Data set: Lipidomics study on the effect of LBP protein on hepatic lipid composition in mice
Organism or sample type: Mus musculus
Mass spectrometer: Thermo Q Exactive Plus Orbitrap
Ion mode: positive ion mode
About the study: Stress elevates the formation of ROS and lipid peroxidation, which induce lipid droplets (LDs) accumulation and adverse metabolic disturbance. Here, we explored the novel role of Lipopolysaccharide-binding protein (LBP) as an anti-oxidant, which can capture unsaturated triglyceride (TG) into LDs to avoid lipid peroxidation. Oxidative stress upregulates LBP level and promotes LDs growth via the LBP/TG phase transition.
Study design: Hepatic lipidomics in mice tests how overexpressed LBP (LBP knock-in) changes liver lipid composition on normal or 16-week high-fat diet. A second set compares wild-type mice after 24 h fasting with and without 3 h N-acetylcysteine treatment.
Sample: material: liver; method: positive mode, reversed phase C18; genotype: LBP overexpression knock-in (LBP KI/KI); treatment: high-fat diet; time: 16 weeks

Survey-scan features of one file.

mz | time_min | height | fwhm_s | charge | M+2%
498.9039 | 12.15 | 7.4e4 | 57 | - | -
520.5118 | 12.17 | 6.1e5 | 7 | 1 | -
876.8063 | 12.17 | 3.3e5 | 6 | - | -
739.6329 | 12.17 | 9.3e4 | 14 | - | -
434.8544 | 12.17 | 8.1e4 | 58 | - | -
785.2370 | 12.20 | 9.5e5 | 6 | 1 | 57
693.5467 | 12.20 | 8.3e5 | 7 | 1 | -
688.5918 | 12.20 | 5.7e5 | 7 | 1 | -
709.5207 | 12.20 | 3.2e5 | 7 | 1 | -
424.8989 | 12.20 | 1.9e5 | 63 | - | -
242.9268 | 12.20 | 8.2e4 | 60 | - | -
304.8960 | 12.22 | 3.6e5 | 64 | - | -
362.9279 | 12.22 | 1.5e5 | 63 | - | -
366.8666 | 12.22 | 7.6e4 | 64 | - | -
300.8968 | 12.22 | 6.6e4 | 42 | - | -
239.2262 | 12.22 | 6.0e4 | 41 | - | -
372.8836 | 12.24 | 1.3e5 | 67 | - | -
350.8944 | 12.24 | 8.3e4 | 60 | - | -
277.9116 | 12.24 | 8.2e4 | 58 | - | -
346.8818 | 12.24 | 8.0e4 | 57 | - | -
311.1278 | 12.24 | 7.8e4 | 94 | - | -
420.8873 | 12.24 | 7.7e4 | 56 | - | -
294.9404 | 12.24 | 7.2e4 | 58 | - | -
414.8701 | 12.24 | 7.1e4 | 57 | - | -
295.9580 | 12.26 | 1.3e5 | 63 | - | -
218.9210 | 12.26 | 6.7e4 | 41 | - | -
294.8798 | 12.26 | 6.1e4 | 42 | - | -
480.5167 | 12.29 | 7.6e5 | 7 | - | -
752.5632 | 12.29 | 1.1e5 | 7 | - | -
345.8992 | 12.29 | 9.5e4 | 63 | - | -
780.5952 | 12.31 | 3.3e5 | 7 | 1 | -
730.5790 | 12.31 | 2.2e5 | 8 | - | -
876.8063 | 12.33 | 2.9e5 | 6 | - | -
874.7908 | 12.33 | 1.7e5 | 7 | 1 | -
370.3331 | 12.33 | 6.4e4 | 46 | - | -
824.6630 | 12.36 | 1.5e5 | 6 | - | -
785.5734 | 12.38 | 3.5e5 | 11 | 1 | -
805.6717 | 12.38 | 1.9e5 | 6 | - | -
806.6677 | 12.38 | 1.8e5 | 8 | - | -
366.2001 | 12.38 | 7.8e4 | 64 | - | -
769.5997 | 12.40 | 1.1e6 | 13 | 1 | 14
764.6441 | 12.40 | 5.9e5 | 14 | 1 | 15
790.6331 | 12.40 | 5.4e5 | 7 | 1 | 26
792.6766 | 12.40 | 2.1e5 | 10 | 1 | -
659.4870 | 12.40 | 1.1e5 | 6 | - | -
249.2227 | 12.40 | 6.2e4 | 49 | - | -
591.4992 | 12.43 | 1.5e6 | 7 | 1 | 6
903.6589 | 12.43 | 9.5e5 | 7 | 1 | 15
795.6148 | 12.43 | 5.0e5 | 10 | 1 | -
607.4737 | 12.43 | 3.2e5 | 7 | - | -
971.6475 | 12.43 | 3.0e5 | 6 | - | -
893.6290 | 12.43 | 2.3e5 | 7 | - | -
897.6399 | 12.43 | 2.0e5 | 8 | - | -
203.4189 | 12.43 | 1.9e5 | 7 | - | -
426.3211 | 12.43 | 1.8e5 | 6 | - | -
913.6120 | 12.43 | 1.7e5 | 7 | - | -
1039.6351 | 12.43 | 1.4e5 | 6 | - | -
965.6297 | 12.43 | 1.4e5 | 6 | - | -
811.5879 | 12.43 | 1.3e5 | 7 | - | -
842.6694 | 12.43 | 1.2e5 | 14 | - | -
851.6438 | 12.45 | 2.7e5 | 7 | 1 | -
968.7062 | 12.45 | 2.2e5 | 7 | - | -
586.5437 | 12.45 | 1.7e5 | 15 | - | -
818.6923 | 12.45 | 1.2e5 | 10 | - | -
683.5050 | 12.47 | 1.2e6 | 7 | 1 | 75
816.6517 | 12.47 | 1.1e6 | 12 | 1 | 15
1220.3512 | 12.47 | 6.7e5 | 6 | 1 | -
690.6070 | 12.47 | 3.6e5 | 6 | 1 | -
732.5938 | 12.47 | 2.4e5 | 6 | - | -
946.7228 | 12.47 | 1.8e5 | 6 | - | -
693.5460 | 12.47 | 1.8e5 | 6 | - | -
518.3728 | 12.47 | 8.4e4 | 60 | - | -
219.2119 | 12.47 | 7.0e4 | 65 | - | -
338.3433 | 12.47 | 7.0e4 | 90 | - | -
577.5215 | 12.50 | 8.4e5 | 7 | 1 | -
679.4861 | 12.50 | 4.0e5 | 7 | 1 | -
819.6972 | 12.50 | 3.1e5 | 8 | - | -
838.6335 | 12.50 | 2.8e5 | 12 | 1 | 96
1007.6025 | 12.50 | 2.2e5 | 5 | - | -
886.5915 | 12.50 | 2.0e5 | 5 | - | -
894.6330 | 12.50 | 1.8e5 | 12 | - | -
844.1495 | 12.50 | 1.6e5 | 7 | - | -
895.6336 | 12.50 | 1.6e5 | 11 | - | -
675.4738 | 12.50 | 1.4e5 | 5 | - | -
483.3704 | 12.50 | 1.3e5 | 64 | - | -
815.4613 | 12.50 | 1.1e5 | 5 | - | -
469.3549 | 12.50 | 9.9e4 | 47 | - | -
269.1394 | 12.50 | 9.4e4 | 93 | - | -
900.6427 | 12.50 | 9.2e4 | 7 | - | -
371.3174 | 12.50 | 8.5e4 | 30 | - | -
225.1861 | 12.50 | 8.5e4 | 50 | - | -
204.1242 | 12.50 | 8.4e4 | 51 | - | -
260.1506 | 12.50 | 8.4e4 | 104 | - | -
287.2425 | 12.50 | 7.9e4 | 289 | - | -
287.1502 | 12.50 | 7.8e4 | 33 | - | -
446.3500 | 12.50 | 7.1e4 | 175 | - | -
214.1813 | 12.50 | 7.0e4 | 287 | - | -
216.1243 | 12.50 | 6.6e4 | 76 | - | -
300.2630 | 12.50 | 6.5e4 | 43 | - | -
825.6279 | 12.52 | 1.1e6 | 7 | 1 | -
